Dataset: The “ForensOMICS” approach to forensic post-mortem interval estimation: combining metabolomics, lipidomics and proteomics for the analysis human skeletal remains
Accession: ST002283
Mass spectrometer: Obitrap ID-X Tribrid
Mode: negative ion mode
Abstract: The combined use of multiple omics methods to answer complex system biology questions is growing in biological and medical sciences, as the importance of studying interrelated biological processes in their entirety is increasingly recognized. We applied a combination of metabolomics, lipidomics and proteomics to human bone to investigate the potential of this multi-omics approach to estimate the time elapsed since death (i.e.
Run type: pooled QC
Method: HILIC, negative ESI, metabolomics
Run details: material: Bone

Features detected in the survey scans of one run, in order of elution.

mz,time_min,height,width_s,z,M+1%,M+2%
913.580,3.65,1.8e5,5,1,61,-
747.537,3.65,6.4e4,25,-,-,-
1187.960,3.65,6.2e4,7,-,-,-
599.464,3.65,5.1e4,21,1,52,-
791.565,3.66,1.4e5,16,1,48,-
817.580,3.66,1.2e5,16,-,-,-
495.440,3.66,4.8e4,7,1,36,-
793.580,3.67,1.7e5,13,1,49,-
699.481,3.67,9.9e4,6,1,32,-
437.361,3.67,6.4e4,6,-,-,-
593.433,3.67,4.9e4,12,-,-,-
591.460,3.67,4.6e4,23,-,-,-
709.510,3.69,1.9e5,6,1,32,-
915.594,3.69,1.2e5,6,-,-,-
1011.589,3.69,5.7e4,8,1,62,54
615.446,3.69,5.2e4,7,-,-,-
668.480,3.69,5.1e4,12,-,-,-
776.573,3.69,4.9e4,12,-,-,-
978.591,3.70,1.0e5,6,1,69,35
651.435,3.70,5.0e4,8,-,-,-
819.596,3.71,2.1e5,13,1,48,-
951.572,3.71,1.6e5,6,1,68,51
616.458,3.71,1.5e5,8,-,-,-
523.362,3.71,6.2e4,7,1,39,-
638.498,3.71,5.1e4,8,1,43,-
879.191,3.71,1.5e5,6,1,82,62
916.599,3.71,7.0e4,6,1,34,-
393.276,3.71,6.2e4,5,-,-,-
591.428,3.72,1.3e5,10,1,37,-
853.637,3.72,5.2e4,17,1,48,-
973.180,3.72,5.2e4,6,1,80,-
955.189,3.73,1.6e5,6,1,84,77
821.610,3.73,1.2e5,33,1,72,-
667.476,3.73,1.2e5,13,-,-,-
818.584,3.73,6.6e4,12,-,-,-
723.594,3.73,4.6e4,4,-,-,-
403.304,3.74,6.9e4,6,1,39,-
684.468,3.74,5.3e4,19,-,-,-
879.653,3.75,6.9e4,17,1,43,-
553.481,3.75,6.7e4,6,1,42,-
531.488,3.75,6.0e4,5,1,32,-
641.420,3.75,5.1e4,6,-,-,-
571.435,3.75,4.7e4,17,-,-,-
534.487,3.76,1.3e5,9,1,34,-
577.445,3.76,1.1e5,6,1,47,-
602.444,3.76,4.7e4,8,-,-,-
1028.608,3.78,8.6e4,7,-,-,-
1035.634,3.79,1.5e5,7,1,60,20
1149.611,3.81,4.6e4,6,1,68,-
1052.624,3.82,1.2e5,8,-,-,-
535.471,3.82,8.7e4,7,1,38,-
559.471,3.82,5.9e4,27,-,-,-
693.492,3.83,1.1e5,15,1,44,-
999.730,3.83,8.1e4,7,1,56,-
847.627,3.83,6.8e4,19,1,69,-
601.424,3.83,5.9e4,5,-,-,-
710.483,3.83,5.7e4,10,-,-,-
773.376,3.83,5.0e4,19,1,56,-
836.629,3.83,4.9e4,21,-,-,-
643.453,3.83,4.9e4,18,-,-,-
380.294,3.84,1.8e5,6,1,28,-
685.465,3.84,1.7e5,5,1,59,41
451.341,3.84,1.6e5,6,1,30,-
723.526,3.84,1.6e5,6,1,42,-
505.330,3.84,1.0e5,5,1,52,-
713.493,3.84,9.0e4,5,-,-,-
905.705,3.84,8.3e4,21,-,-,-
629.497,3.84,7.1e4,6,1,47,-
809.472,3.84,6.2e4,6,1,71,-
712.485,3.84,5.5e4,5,-,-,-
851.621,3.86,6.4e4,30,1,73,-
841.601,3.86,5.3e4,17,1,62,-
369.084,3.86,5.2e4,35,-,-,-
1025.745,3.87,9.3e4,10,1,59,-
823.625,3.87,5.4e4,12,1,47,-
547.435,3.88,1.4e5,7,1,38,-
796.531,3.88,5.3e4,13,-,-,-
708.468,3.89,6.2e4,10,-,-,-
691.477,3.89,5.6e4,19,1,46,-
777.497,3.90,1.6e5,6,1,44,14
823.486,3.91,2.4e5,7,1,62,22
753.547,3.91,5.0e4,15,1,52,-
1073.606,3.92,1.3e5,6,1,71,49
748.520,3.92,1.0e5,6,-,-,-
513.347,3.92,1.0e5,6,1,35,-
1083.634,3.92,7.6e4,6,1,68,-
867.616,3.92,7.3e4,17,-,-,-
663.504,3.92,5.2e4,6,-,-,-
560.503,3.93,1.3e5,7,1,47,-
566.245,3.93,1.0e5,6,1,38,68
1100.625,3.93,5.0e4,8,1,64,39
469.259,3.94,2.5e5,6,1,25,64
452.268,3.94,1.4e5,6,1,31,82
398.304,3.94,1.1e5,7,-,-,-
442.240,3.94,9.9e4,6,1,35,104
727.499,3.95,1.3e5,8,1,57,-
1053.616,3.95,1.1e5,7,1,45,17
989.607,3.95,6.2e4,5,1,50,-
725.496,3.96,2.3e5,6,-,-,-
1040.624,3.96,2.1e5,7,1,75,38
1049.650,3.96,1.6e5,6,-,-,-
1025.585,3.96,1.4e5,5,1,72,50
1051.620,3.96,1.0e5,15,-,-,-
835.625,3.96,9.5e4,21,-,-,-
715.625,3.96,6.0e4,11,-,-,-
850.504,3.96,4.9e4,8,-,-,-
857.596,3.96,4.7e4,14,1,74,-
1163.627,3.97,4.9e4,6,1,89,-
715.123,3.98,1.4e5,6,1,67,51
752.515,3.98,8.3e4,8,1,53,-
803.514,3.98,7.2e4,8,-,-,-
906.708,3.98,5.4e4,17,1,32,-
571.435,3.98,5.0e4,6,-,-,-
730.327,3.98,4.7e4,22,-,-,-
1061.632,3.99,1.7e5,6,1,66,29
1066.640,3.99,1.1e5,6,1,75,25
1050.654,3.99,1.0e5,6,-,-,-
849.501,3.99,1.0e5,5,-,-,-
923.217,3.99,5.7e4,6,-,-,-
501.347,3.99,5.6e4,5,1,44,-
525.450,3.99,5.3e4,5,1,45,-
621.507,4.00,2.0e5,17,1,49,-
763.571,4.00,9.2e4,32,-,-,-
573.450,4.01,2.1e5,7,-,-,-
394.274,4.01,1.1e5,5,-,-,-
883.610,4.01,4.6e4,22,1,85,-
861.641,4.03,6.0e4,9,1,61,-
604.459,4.04,6.6e4,15,1,36,-
423.310,4.06,1.3e5,6,1,34,65
767.562,4.06,6.2e4,15,-,-,-
586.445,4.07,6.7e4,7,1,50,-
1097.649,4.07,5.8e4,7,1,77,-
495.301,4.07,5.3e4,4,1,33,40
459.325,4.08,2.1e5,7,1,35,-
561.453,4.09,6.9e4,6,1,47,-
1061.877,4.09,5.9e4,8,-,-,-
839.506,4.10,1.7e5,7,-,-,-
437.398,4.10,9.2e4,10,-,-,-
1087.621,4.10,7.5e4,7,1,87,53
742.546,4.10,5.3e4,7,1,61,-
889.591,4.10,4.8e4,5,-,-,-
511.331,4.11,6.5e4,6,1,36,-
794.508,4.11,6.3e4,5,-,-,-
581.503,4.12,7.5e4,9,-,-,-
677.518,4.13,1.4e5,7,1,50,15
1065.636,4.13,1.0e5,11,-,-,-
703.534,4.13,6.9e4,6,-,-,-
1062.881,4.13,5.6e4,5,-,-,-
764.540,4.13,5.2e4,7,1,56,-
697.523,4.13,5.1e4,19,1,47,-
547.434,4.14,1.3e5,13,1,47,-
647.484,4.14,7.7e4,7,-,-,-
789.554,4.14,7.6e4,6,-,-,-
1075.665,4.14,5.0e4,19,1,70,-
709.486,4.14,4.8e4,13,1,61,-
525.450,4.15,5.7e4,7,-,-,-
1021.688,4.17,1.7e5,8,1,64,23
788.551,4.17,1.3e5,7,-,-,-
715.534,4.18,7.4e4,7,-,-,-
1053.634,4.20,6.6e4,7,-,-,-
477.357,4.20,4.7e4,7,-,-,-
1011.659,4.21,1.2e5,8,1,72,51
463.413,4.21,1.1e5,9,1,38,-
505.330,4.21,9.6e4,16,1,49,-
582.471,4.22,5.1e4,6,-,-,-
1049.630,4.23,1.1e5,6,1,56,-
1025.584,4.23,8.1e4,5,1,60,56
691.500,4.23,5.4e4,7,1,37,-
387.095,4.24,1.1e5,6,1,30,-
1039.616,4.24,5.5e4,6,1,58,-
751.570,4.25,1.2e5,13,1,66,-
871.180,4.25,8.7e4,6,1,85,57
439.414,4.25,6.5e4,6,1,45,-
495.367,4.26,7.0e4,6,1,28,-
842.204,4.26,5.8e4,6,1,64,63
1019.698,4.26,4.7e4,21,-,-,-
1003.836,4.27,8.7e4,4,1,69,-
1061.629,4.27,6.4e4,7,1,80,-
411.219,4.27,5.0e4,5,-,-,-
918.171,4.27,7.2e4,7,1,71,-
641.461,4.27,7.0e4,11,1,35,-
917.170,4.27,6.4e4,6,-,-,-
691.534,4.30,1.6e5,7,-,-,-
564.342,4.32,8.4e4,6,1,38,-
776.552,4.33,2.3e5,6,1,36,9
740.549,4.33,8.0e4,6,1,33,-
1029.851,4.33,6.1e4,6,1,67,-
778.589,4.34,1.8e5,27,-,-,-
802.567,4.34,1.7e5,8,1,51,-
793.580,4.34,1.6e5,15,1,49,-
588.464,4.34,9.7e4,7,1,40,-
692.537,4.34,7.0e4,8,-,-,-
717.549,4.34,1.0e5,6,1,36,-
717.515,4.35,5.5e4,7,1,60,-
807.584,4.36,4.8e4,7,-,-,-
489.429,4.39,1.1e5,7,1,39,-
668.479,4.40,9.4e4,14,-,-,-
782.553,4.40,5.7e4,7,-,-,-
819.596,4.41,1.9e5,17,1,52,-
625.466,4.42,4.7e4,15,-,-,-
